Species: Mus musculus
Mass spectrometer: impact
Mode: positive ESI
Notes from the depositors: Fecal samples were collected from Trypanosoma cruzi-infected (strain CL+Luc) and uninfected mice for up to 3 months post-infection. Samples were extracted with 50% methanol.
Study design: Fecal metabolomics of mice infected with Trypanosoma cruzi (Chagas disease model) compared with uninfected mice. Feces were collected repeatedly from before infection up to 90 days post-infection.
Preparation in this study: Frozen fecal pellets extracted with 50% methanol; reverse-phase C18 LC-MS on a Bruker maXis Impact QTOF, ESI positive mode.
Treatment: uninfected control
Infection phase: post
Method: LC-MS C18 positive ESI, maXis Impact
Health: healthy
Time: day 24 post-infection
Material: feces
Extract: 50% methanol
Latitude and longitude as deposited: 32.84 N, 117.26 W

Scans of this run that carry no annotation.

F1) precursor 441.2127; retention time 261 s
peak_mz,height
177.059,100
145.033,34
178.062,11
265.158,8
117.039,4

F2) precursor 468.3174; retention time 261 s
peak_mz,height
156.081,100
110.076,58
422.304,18
157.084,10
86.102,9
199.184,8
159.096,8
466.292,7
423.303,6
180.107,5
227.179,4

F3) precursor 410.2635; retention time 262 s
peak_mz,height
123.049,100
249.153,99
85.034,76
221.157,42
149.064,37
177.058,28
144.107,23
351.183,22
279.236,22
250.154,20
145.031,19
163.078,18
95.091,17
408.281,16
147.048,15
277.221,15
173.137,14
81.075,14
145.104,13
121.106,12
147.120,12
201.097,11
137.066,11
149.100,10
175.079,9
135.122,9
125.101,9
187.151,9

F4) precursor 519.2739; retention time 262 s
peak_mz,height
136.080,100
120.086,60
110.076,39
229.157,30
263.142,23
86.103,22
249.164,17
116.075,16
137.083,15
159.095,15
237.137,14
126.026,14
517.303,12
209.143,11
217.139,11
233.168,11
147.119,9
386.191,9
257.153,8
337.254,8
180.104,8
345.148,8
235.112,7
119.054,7
156.082,7
516.303,7
230.162,7
169.138,7

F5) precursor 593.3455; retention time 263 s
peak_mz,height
343.168,100
344.175,96
468.251,24
345.178,20
469.257,20
591.319,11
470.262,5
466.236,5
467.242,5

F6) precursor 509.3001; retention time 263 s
peak_mz,height
384.278,100
126.026,39
259.193,29
385.280,27
85.034,24
330.175,15
383.290,14
144.106,13
297.209,13
180.105,13
348.187,10
177.168,8
195.178,8
260.194,7
120.085,6
255.173,6
385.142,6
343.171,6
229.158,6
240.199,6
325.199,6
130.091,5
241.182,5
507.275,5
162.117,5
223.170,4
343.209,4
86.102,4

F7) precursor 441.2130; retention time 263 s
peak_mz,height
177.059,100
145.032,30
131.075,13
178.061,12
265.161,9
269.194,8
86.102,4
103.080,4
149.064,4
251.183,4

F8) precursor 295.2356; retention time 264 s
peak_mz,height
285.162,100
124.080,48
211.127,37
110.065,28
164.075,27
225.144,26
212.132,22
126.096,22
125.087,21
271.147,20
286.165,19
136.079,18
270.140,17
151.116,17
283.149,16
269.128,16
180.105,15
239.157,12
137.103,12
107.091,11
83.091,10
93.074,10
147.120,10
95.056,10
211.081,9
96.085,9
197.112,9
145.105,8

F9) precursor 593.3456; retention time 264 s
peak_mz,height
343.168,100
344.175,85
468.251,21
345.178,18
591.319,18
469.257,17
467.242,6
466.235,6
470.262,5

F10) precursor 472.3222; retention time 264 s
peak_mz,height
131.075,100
199.184,36
405.248,35
469.312,34
86.101,30
103.081,21
156.080,17
227.179,16
164.074,14
245.189,14
180.105,13
120.086,12
110.077,10
133.093,9
132.080,8
423.309,8
151.105,8
175.120,8
107.092,7
145.105,7
182.084,7
173.139,7
159.122,6
470.320,6
424.312,6
215.148,6
166.088,5
121.106,5

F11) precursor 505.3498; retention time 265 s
peak_mz,height
120.085,100
199.185,91
279.174,68
86.102,67
227.179,43
255.174,37
233.169,30
313.179,29
130.091,29
180.105,27
251.143,25
345.145,21
384.277,19
471.289,19
261.164,18
200.187,17
200.095,17
213.165,15
144.072,14
145.106,14
126.029,14
151.116,14
147.118,14
325.185,14
156.080,13
337.183,13
84.087,13
119.088,13

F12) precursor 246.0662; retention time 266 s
peak_mz,height
228.051,100
182.063,15
212.075,14
229.055,10
204.052,9
194.064,8
230.049,4

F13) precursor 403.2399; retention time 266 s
peak_mz,height
331.212,100
332.216,16

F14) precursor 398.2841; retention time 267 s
peak_mz,height
131.075,100
331.213,13
103.080,12
132.080,7
147.121,6
189.116,6
175.138,5
117.097,5
396.243,5
201.094,5
263.083,4
147.085,4
135.121,4

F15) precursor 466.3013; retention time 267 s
peak_mz,height
420.288,100
156.081,91
110.076,88
422.303,41
421.290,33
147.121,24
120.085,21
464.298,20
133.107,18
271.208,18
343.165,16
86.102,15
95.091,14
157.081,14
159.097,14
157.107,13
95.066,13
121.104,13
84.087,12
107.092,12
131.091,12
145.106,11
193.126,10
192.108,10
123.084,10
159.123,10
119.092,10
344.175,10

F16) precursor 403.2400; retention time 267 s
peak_mz,height
331.212,100
332.216,19

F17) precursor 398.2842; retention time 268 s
peak_mz,height
131.075,100
103.081,20
331.211,18
117.096,7
132.078,6

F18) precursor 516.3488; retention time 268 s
peak_mz,height
131.075,100
449.276,26
103.081,17
126.026,15
195.123,11
110.077,10
180.106,10
129.106,8
136.081,8
301.153,8
132.078,8
378.154,8
86.102,8
159.119,8
513.299,7
130.068,7
177.116,7
189.119,6
120.086,6
133.092,6
159.095,6
151.117,5
116.075,5
293.215,5
199.153,5
173.134,5
130.089,5
337.253,5

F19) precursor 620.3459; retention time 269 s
peak_mz,height
466.236,100
467.242,59
591.320,38
468.250,34
206.121,31
277.194,25
454.272,23
472.283,21
373.178,16
592.321,12
343.167,9
344.175,9
455.269,9
469.254,7
263.143,6
464.221,6
473.287,6
465.225,6
120.085,6
540.008,5
278.199,5
207.122,5

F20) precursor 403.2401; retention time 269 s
peak_mz,height
331.212,100
332.215,17

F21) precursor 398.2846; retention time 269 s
peak_mz,height
131.075,100
103.080,19
331.212,15
132.079,5
117.096,4

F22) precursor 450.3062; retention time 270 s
peak_mz,height
110.076,100
404.295,78
137.064,57
156.082,53
405.296,25
325.111,18
175.043,17
448.286,17
95.090,15
133.034,15
149.139,14
134.033,14
447.272,14
118.091,14
120.085,12
147.120,12
115.092,11
133.106,11
86.102,11
173.135,11
145.104,11
177.132,10
109.108,10
406.309,9
91.060,9
112.091,9
159.122,8
119.092,8

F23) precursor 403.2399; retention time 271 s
peak_mz,height
331.212,100
332.216,17

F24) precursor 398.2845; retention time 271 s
peak_mz,height
131.075,100
103.080,25
331.212,19
132.078,7
117.097,5

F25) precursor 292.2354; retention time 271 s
peak_mz,height
274.220,100
246.226,21
275.226,18
163.140,15
120.085,13
176.147,8
107.079,5
190.164,4

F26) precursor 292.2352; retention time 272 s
peak_mz,height
274.220,100
246.225,20
275.223,16
120.085,15
163.139,11
176.147,7
107.079,5
121.094,5
151.118,5
247.229,4

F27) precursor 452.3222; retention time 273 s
peak_mz,height
110.076,100
156.081,99
406.309,62
450.301,23
407.309,16
137.063,15
253.199,14
159.122,10
157.085,10
408.322,10
145.107,10
404.294,10
271.208,8
147.122,8
95.065,8
111.079,8
133.105,7
397.311,6
112.090,6
281.225,6
379.297,6
120.087,6
171.119,5
449.264,5
109.107,5
149.137,5
435.292,5
107.092,5

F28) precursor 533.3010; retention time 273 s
peak_mz,height
408.277,100
126.026,44
247.173,34
409.281,33
407.293,30
144.106,27
85.034,24
229.163,17
145.105,15
372.186,15
149.100,14
135.086,13
95.090,13
201.168,13
133.107,12
211.154,12
180.107,12
162.119,11
531.325,11
531.290,11
248.175,10
120.083,10
137.102,10
163.117,9
131.089,9
203.085,9
175.117,9
215.146,8

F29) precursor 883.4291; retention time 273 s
peak_mz,height
617.250,100
323.094,64
439.189,59
618.256,43
315.138,19
422.163,19
589.257,17
615.237,16
440.193,14
324.098,13
493.199,13
437.172,12
883.417,11
298.112,11
137.065,9
470.231,9
345.148,9
526.252,8
619.258,8
639.334,8
250.148,7
267.174,7
411.226,6
590.260,6
752.421,6
616.243,6
494.199,5
423.165,5

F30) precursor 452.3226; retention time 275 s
peak_mz,height
110.076,100
156.081,94
406.308,61
450.297,38
449.263,29
397.313,26
377.242,24
147.121,23
159.120,22
253.198,17
271.210,16
145.105,16
415.323,16
408.322,16
107.090,15
135.120,15
255.213,14
407.312,14
133.105,14
137.063,13
199.153,12
171.119,12
109.106,12
112.091,11
281.228,11
149.101,11
351.182,11
211.151,11

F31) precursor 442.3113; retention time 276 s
peak_mz,height
131.075,100
375.238,36
103.080,21
137.064,17
228.051,15
124.081,11
177.058,8
260.039,8
132.079,7
140.113,7
242.027,7
84.088,7
133.107,7
110.075,7
189.119,7
323.094,6
423.288,6
86.102,6
440.271,6
267.172,6
145.107,6
95.092,5
111.059,5
161.138,5
120.085,5
109.106,5
159.120,5
147.123,5

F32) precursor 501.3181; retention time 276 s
peak_mz,height
245.169,100
273.163,62
217.174,53
98.101,26
246.171,24
116.075,23
134.101,17
132.085,14
229.158,12
274.166,11
218.178,11
86.102,8
345.147,4

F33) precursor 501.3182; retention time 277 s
peak_mz,height
245.169,100
217.174,55
273.163,48
98.102,35
246.172,23
116.076,22
134.100,18
132.086,16
229.159,13
86.103,12
274.166,9
218.176,9
120.086,4
145.104,4

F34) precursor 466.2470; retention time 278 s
peak_mz,height
225.164,100
181.137,50
169.137,23
86.102,21
226.166,18
253.158,18
279.173,18
273.165,16
160.083,14
124.116,13
112.081,13
209.132,10
317.189,7
172.120,7
464.288,7
147.122,7
126.027,7
201.168,7
139.091,6
144.052,6
345.149,6
109.107,6
126.132,6
418.236,6
229.138,5
121.105,5
159.121,5
182.141,5

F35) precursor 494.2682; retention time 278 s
peak_mz,height
419.264,100
491.284,99
492.288,45
420.266,27
149.100,17
209.136,12
284.239,7
126.027,7
184.077,7
421.270,7
351.237,7
333.225,7
476.252,6
189.132,6
227.146,6
413.319,4
210.137,4

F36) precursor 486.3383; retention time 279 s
peak_mz,height
131.075,100
359.163,96
419.263,36
360.165,30
331.168,26
103.080,20
271.148,11
147.121,9
332.170,9
145.106,9
120.085,8
159.121,8
369.246,8
156.082,8
465.286,8
201.170,7
121.105,7
299.143,7
117.096,7
484.287,7
361.171,6
189.121,6
340.274,6
369.196,6
330.160,6
211.153,6
152.074,6
202.170,6

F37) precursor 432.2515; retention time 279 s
peak_mz,height
229.059,100
228.051,100
230.062,12
414.234,11
432.245,8
146.031,8
368.227,7
291.198,7
240.109,7
293.212,7
258.121,7
160.046,7
304.124,6
276.130,5
147.122,5
107.092,5
137.064,5
133.105,5
396.223,5
188.039,5
417.095,5
286.118,4
415.235,4
109.106,4

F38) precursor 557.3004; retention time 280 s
peak_mz,height
432.277,100
148.008,72
554.245,61
126.027,34
192.107,30
433.281,30
498.215,27
144.107,26
555.247,25
373.203,24
431.293,20
288.196,17
396.186,16
137.063,15
120.085,14
267.174,13
145.107,13
85.034,12
305.188,11
187.115,11
133.105,11
428.209,10
161.100,9
271.172,9
169.105,9
374.209,8
119.091,8
235.152,8

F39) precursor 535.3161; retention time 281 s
peak_mz,height
410.293,100
249.188,43
126.027,40
411.296,25
144.106,16
409.308,15
85.033,14
121.106,10
213.168,10
147.121,10
374.202,10
250.192,9
137.100,8
133.106,8
463.290,7
231.177,7
351.221,7
135.121,7
462.269,6
221.194,6
107.090,5
162.117,5
356.190,5
412.299,4
333.208,4

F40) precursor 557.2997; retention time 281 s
peak_mz,height
192.106,100
148.008,76
554.249,42
305.189,28
432.278,27
267.173,22
373.199,21
555.252,20
126.025,18
498.215,18
137.065,17
116.076,15
120.085,15
86.103,15
144.106,14
288.199,14
396.186,13
145.107,12
313.155,11
161.100,11
249.162,11
227.107,10
433.279,10
428.212,10
333.179,10
133.090,9
229.160,9
125.099,9

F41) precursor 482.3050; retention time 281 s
peak_mz,height
359.163,100
371.262,57
358.156,34
331.167,34
126.026,33
464.285,23
360.164,22
353.251,19
201.169,19
131.076,18
133.106,16
161.137,16
339.271,16
147.121,13
215.183,12
368.182,12
299.142,12
271.149,12
350.174,12
208.067,11
173.136,10
166.089,10
465.291,10
152.075,10
149.138,9
121.105,9
177.132,9
159.123,8

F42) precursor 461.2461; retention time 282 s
peak_mz,height
389.218,100
390.221,25
144.106,21
331.212,20
120.086,16
147.121,14
130.055,10
148.066,9
145.107,9
159.122,9
125.102,8
84.086,8
403.233,8
133.106,7
228.056,7
135.119,7
201.169,7
152.061,7
215.183,7
105.076,6
86.099,6
126.024,6
121.105,6
116.076,6
102.058,6
149.138,6
171.122,6
135.084,6

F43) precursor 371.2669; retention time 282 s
peak_mz,height
353.250,100
159.122,50
145.105,43
147.122,40
133.106,38
259.173,31
237.168,28
335.240,27
157.105,27
185.137,24
252.191,24
197.137,24
107.090,23
245.156,23
211.152,23
173.137,22
131.092,22
354.256,22
143.091,20
105.075,19
199.152,18
119.090,18
227.146,18
225.167,17
355.270,17
255.179,17
171.121,17
213.168,16

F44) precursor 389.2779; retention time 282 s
peak_mz,height
371.260,100
353.250,80
159.122,29
145.106,29
259.172,26
372.263,25
107.091,23
147.121,23
157.105,22
245.156,20
185.136,20
335.238,18
252.191,16
354.253,16
211.151,16
237.167,14
173.137,14
171.122,13
121.106,13
197.137,13
161.136,12
253.198,12
131.090,12
199.152,11
119.091,10
225.165,10
133.105,9
229.161,9

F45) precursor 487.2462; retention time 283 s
peak_mz,height
371.261,100
353.250,35
372.265,29
354.254,11
335.238,9
359.164,7
259.172,6
245.158,4

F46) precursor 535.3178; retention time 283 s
peak_mz,height
535.311,100
463.288,36
410.291,11
464.295,10
249.186,5
126.026,4
533.301,3
411.296,2
409.309,2
465.295,2
120.087,2
144.106,2
351.225,2
121.108,1
206.122,1
162.061,1
131.074,1

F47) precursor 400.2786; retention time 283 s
peak_mz,height
221.157,100
85.034,99
203.147,62
185.136,59
119.090,51
175.153,42
331.208,36
123.085,35
161.136,29
144.105,28
107.091,26
109.105,25
93.075,24
137.101,23
121.107,21
131.090,20
159.123,19
193.161,19
145.108,19
143.089,18
133.107,17
323.189,17
398.254,16
272.129,16
222.159,16
91.058,15
317.213,15
381.317,14

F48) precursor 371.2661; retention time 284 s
peak_mz,height
371.262,100
353.250,80
159.121,59
133.106,49
157.105,49
107.090,46
147.121,45
145.106,42
121.106,41
199.150,39
119.090,38
355.267,37
211.152,34
187.152,33
197.138,32
173.136,32
247.172,29
213.166,26
109.106,25
105.075,24
135.122,23
229.163,23
149.100,23
245.156,23
161.138,22
183.121,21
151.114,21
95.092,21

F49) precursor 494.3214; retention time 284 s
peak_mz,height
287.168,100
245.158,83
258.188,74
312.199,58
304.194,41
277.220,33
330.209,32
313.185,28
419.261,26
288.169,25
412.289,24
491.285,23
165.059,23
174.096,18
109.106,18
259.192,18
395.263,17
394.276,17
149.100,16
136.080,15
203.075,15
161.065,14
246.160,14
492.298,13
227.146,13
186.154,13
305.193,12
81.077,12

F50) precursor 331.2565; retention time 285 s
peak_mz,height
315.052,100
270.054,36
316.058,35
107.089,18
286.048,17
287.057,13
95.091,12
81.076,11
121.106,11
147.121,11
133.107,9
135.120,8
271.058,8
93.075,8
105.075,7
273.042,7
145.106,6
119.089,6
258.054,6
91.060,6
277.220,6
139.116,6
125.100,5
131.091,5
109.106,5
317.063,5
242.064,4
171.061,4

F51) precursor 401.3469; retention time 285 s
peak_mz,height
366.303,100
383.329,67
348.292,45
384.319,34
367.305,26
365.318,23
72.087,21
242.179,20
267.236,20
109.106,18
95.091,17
331.208,17
119.090,14
349.297,12
133.105,11
93.074,11
149.137,10
249.225,10
159.122,9
381.313,9
121.105,9
226.183,8
105.075,8
125.101,8
107.091,8
123.086,8
259.205,8
81.075,8
